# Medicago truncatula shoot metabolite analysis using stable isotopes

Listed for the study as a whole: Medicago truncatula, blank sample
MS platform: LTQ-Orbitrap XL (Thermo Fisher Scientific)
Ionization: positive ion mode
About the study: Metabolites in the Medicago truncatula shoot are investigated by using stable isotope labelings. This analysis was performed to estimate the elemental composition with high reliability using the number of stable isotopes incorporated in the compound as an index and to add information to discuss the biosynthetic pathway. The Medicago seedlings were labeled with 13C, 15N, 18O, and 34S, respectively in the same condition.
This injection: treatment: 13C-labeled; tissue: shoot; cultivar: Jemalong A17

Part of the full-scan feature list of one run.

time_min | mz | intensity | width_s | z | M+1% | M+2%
8.24 | 158.118 | 3.4e6 | 11 | - | - | -
8.34 | 158.118 | 4.4e6 | 11 | 1 | 9 | -
9.20 | 195.088 | 7.4e5 | 150 | - | - | -
9.57 | 158.118 | 7.0e5 | 13 | - | - | -
9.71 | 158.118 | 1.2e6 | 16 | 1 | 9 | -
10.41 | 308.155 | 3.1e6 | 7 | 1 | 7 | -
10.41 | 153.069 | 8.6e5 | 5 | - | - | -
10.43 | 317.122 | 1.4e6 | 7 | - | - | -
10.43 | 316.118 | 1.2e6 | 7 | - | - | -
10.43 | 318.125 | 9.4e5 | 7 | - | - | -
10.46 | 158.118 | 6.8e6 | 5 | 1 | 15 | -
10.46 | 208.092 | 2.0e6 | 7 | - | - | -
10.64 | 208.092 | 5.2e6 | 19 | 1 | 5 | 1
10.67 | 207.089 | 2.5e6 | 21 | - | - | -
11.01 | 195.088 | 7.1e5 | 158 | - | - | -
11.18 | 162.076 | 9.0e5 | 14 | 1 | 9 | 6
11.72 | 208.092 | 5.5e6 | 22 | 1 | 4 | 1
11.72 | 207.089 | 2.5e6 | 22 | - | - | -
12.13 | 239.111 | 1.4e6 | 11 | - | - | -
12.13 | 238.108 | 1.1e6 | 11 | - | - | -
12.13 | 237.104 | 1.1e6 | 11 | - | - | -
12.13 | 234.156 | 9.2e5 | 11 | - | - | -
12.13 | 233.152 | 7.5e5 | 11 | - | - | -
12.13 | 232.149 | 7.5e5 | 11 | - | - | -
12.13 | 217.129 | 7.2e5 | 13 | - | - | -
12.16 | 338.155 | 1.2e6 | 9 | 1 | 11 | 12
12.31 | 292.170 | 3.8e6 | 7 | 1 | 4 | 2
12.31 | 291.167 | 3.2e6 | 7 | - | - | -
12.31 | 320.202 | 2.2e6 | 9 | 1 | 6 | 2
12.31 | 297.126 | 1.9e6 | 9 | 1 | 4 | 2
12.31 | 319.198 | 1.9e6 | 9 | - | - | -
12.31 | 290.164 | 1.6e6 | 7 | - | - | -
12.31 | 296.122 | 1.6e6 | 9 | - | - | -
12.31 | 275.144 | 1.4e6 | 7 | - | - | -
12.31 | 274.140 | 1.2e6 | 7 | - | - | -
12.31 | 318.195 | 9.7e5 | 9 | - | - | -
12.31 | 107.070 | 8.7e5 | 7 | 1 | 4 | -
12.31 | 295.119 | 8.7e5 | 7 | - | - | -
12.31 | 289.160 | 6.9e5 | 7 | - | - | -
12.44 | 332.141 | 9.8e5 | 10 | - | - | -
